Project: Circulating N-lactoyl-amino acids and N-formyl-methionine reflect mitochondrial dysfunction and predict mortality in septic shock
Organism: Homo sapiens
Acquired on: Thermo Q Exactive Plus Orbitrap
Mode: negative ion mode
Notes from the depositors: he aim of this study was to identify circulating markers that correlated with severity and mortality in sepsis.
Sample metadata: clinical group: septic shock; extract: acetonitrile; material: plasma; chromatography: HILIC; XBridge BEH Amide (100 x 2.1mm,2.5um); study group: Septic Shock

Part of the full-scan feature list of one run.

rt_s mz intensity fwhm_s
331 356.923 8.3e4 10
331 340.927 8.1e4 10
331 165.077 7.7e4 15
331 629.860 7.2e4 6
331 489.873 6.7e4 6
331 742.777 6.2e4 14
331 438.904 5.9e4 8
332 215.044 1.1e6 6
332 580.936 1.0e6 7
332 223.062 8.2e5 6
332 479.948 7.9e5 7
332 417.018 7.3e5 6
332 173.054 7.1e5 7
332 283.995 6.8e5 6
332 172.012 5.0e5 7
332 678.912 4.9e5 7
332 414.008 4.3e5 6
332 184.535 4.2e5 5
332 514.995 4.2e5 5
332 577.925 4.0e5 6
332 175.012 3.2e5 7
332 319.041 3.2e5 5
332 289.003 2.9e5 6
332 511.985 2.9e5 5
332 170.033 2.5e5 6
332 339.961 2.4e5 6
332 170.043 2.4e5 7
332 437.938 2.3e5 6
332 718.848 2.3e5 6
332 169.002 2.2e5 6
332 219.038 2.1e5 9
332 316.031 2.0e5 5
332 424.917 1.9e5 7
332 612.972 1.9e5 5
332 675.902 1.8e5 5
332 442.946 1.8e5 6
332 620.871 1.7e5 5
332 190.025 1.7e5 5
332 522.893 1.4e5 5
332 776.890 1.3e5 6
